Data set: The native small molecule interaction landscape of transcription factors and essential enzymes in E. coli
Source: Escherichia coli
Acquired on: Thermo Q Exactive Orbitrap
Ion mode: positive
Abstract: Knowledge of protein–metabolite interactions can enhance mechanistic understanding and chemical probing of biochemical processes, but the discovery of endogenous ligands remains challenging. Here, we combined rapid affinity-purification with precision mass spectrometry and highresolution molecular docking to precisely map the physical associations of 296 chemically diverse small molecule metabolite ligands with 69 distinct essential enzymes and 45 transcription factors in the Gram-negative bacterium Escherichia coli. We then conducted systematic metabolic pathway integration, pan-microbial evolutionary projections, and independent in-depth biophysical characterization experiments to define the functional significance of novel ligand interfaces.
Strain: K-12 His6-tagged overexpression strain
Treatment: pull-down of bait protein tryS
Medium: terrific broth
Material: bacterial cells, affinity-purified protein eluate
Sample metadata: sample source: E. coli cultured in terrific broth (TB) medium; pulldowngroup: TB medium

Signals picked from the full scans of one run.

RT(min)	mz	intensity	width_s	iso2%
0.31	203.242	1.0e5	9	-
0.35	184.888	8.6e4	41	-
0.41	265.130	1.1e5	9	-
0.69	203.243	1.2e5	5	-
0.76	265.130	1.1e5	8	-
0.91	118.158	2.5e5	6	-
0.93	239.224	6.8e8	7	33
0.93	219.242	1.8e7	7	-
0.93	301.224	1.0e7	7	-
0.93	240.221	4.7e6	7	-
0.93	317.219	3.2e6	5	-
0.93	242.218	1.8e6	6	-
0.93	200.104	8.7e5	5	-
0.93	118.089	5.3e5	8	-
0.93	319.258	3.2e5	9	-
0.93	293.243	2.5e5	10	-
0.93	241.121	2.3e5	6	-
0.94	255.219	5.3e6	7	110
0.94	136.112	8.2e5	5	-
0.94	1336.341	2.8e5	7	-
0.94	178.143	2.0e5	8	-
0.94	180.101	1.7e5	5	-
0.96	118.123	4.0e8	22	-
0.96	279.263	1.2e7	10	-
0.96	277.201	4.2e6	5	-
0.96	297.183	2.6e6	5	-
0.96	299.180	1.6e6	6	-
0.96	160.086	1.4e6	5	-
0.96	238.081	5.3e5	7	-
0.96	337.146	4.1e5	8	-
0.98	235.237	2.6e8	24	1
0.98	140.104	1.9e7	14	-
0.98	319.135	1.4e6	6	-
0.98	119.120	1.4e6	25	-
0.98	222.086	9.4e5	8	-
0.98	257.098	9.0e5	6	-
0.98	263.109	8.8e5	8	-
0.98	393.172	7.4e5	7	-
0.98	282.044	6.5e5	4	-
0.98	297.212	5.6e5	5	-
0.98	375.162	5.3e5	8	-
0.98	141.102	3.5e5	9	-
0.98	449.198	3.4e5	6	-
0.98	333.151	3.1e5	7	-
0.98	242.283	2.9e5	6	-
0.98	233.099	2.8e5	6	-
0.98	363.161	2.7e5	4	-
0.98	353.207	2.6e5	11	-
0.98	493.166	2.3e5	7	-
0.98	258.217	2.3e5	7	-
0.98	285.092	1.9e5	5	-
0.98	597.270	1.1e5	5	-
1.00	164.930	5.2e6	5	-
1.00	180.096	4.3e6	41	-
1.00	226.904	3.5e6	6	-
1.00	186.911	3.2e6	6	-
1.00	292.875	1.9e6	6	-
1.00	266.896	1.8e6	6	-
1.00	142.948	1.6e6	5	-
1.00	245.099	1.5e6	7	-
1.00	304.027	8.4e5	5	-
1.00	247.114	8.1e5	7	-
1.00	205.103	7.2e5	6	-
1.00	279.081	7.2e5	5	-
1.00	294.873	6.9e5	6	-
1.00	203.088	6.1e5	7	-
1.00	118.156	5.2e5	15	-
1.00	341.117	5.0e5	5	-
1.00	267.081	4.8e5	7	-
1.00	291.141	4.7e5	7	-
1.00	204.922	4.2e5	5	-
1.00	189.073	4.0e5	6	-
1.00	289.125	3.6e5	7	-
1.00	321.151	3.4e5	6	-
1.00	469.147	3.1e5	4	-
1.00	322.037	3.1e5	5	-
1.00	493.973	3.0e5	4	-
1.00	351.061	2.9e5	5	-
1.00	334.865	2.8e5	12	-
1.00	211.055	2.4e5	6	-
1.00	289.063	2.1e5	5	-
1.00	400.836	2.0e5	13	-
1.02	286.060	5.7e6	31	-
1.02	246.068	2.5e6	37	-
1.02	332.868	1.6e6	7	-
1.02	370.043	1.5e6	19	-
1.02	398.839	1.3e6	8	-
1.02	498.014	1.0e6	12	-
1.02	414.032	8.0e5	19	-
1.02	326.053	7.5e5	31	-
1.02	311.067	7.0e5	8	-
1.02	200.125	6.5e5	7	-
1.02	460.840	6.5e5	6	-
1.02	301.125	6.0e5	8	-
1.02	376.858	5.1e5	11	-
1.02	482.822	5.0e5	11	-
1.02	438.858	4.2e5	7	-
1.02	354.048	4.1e5	9	-
1.02	420.019	4.0e5	9	-
1.02	438.832	4.0e5	12	-
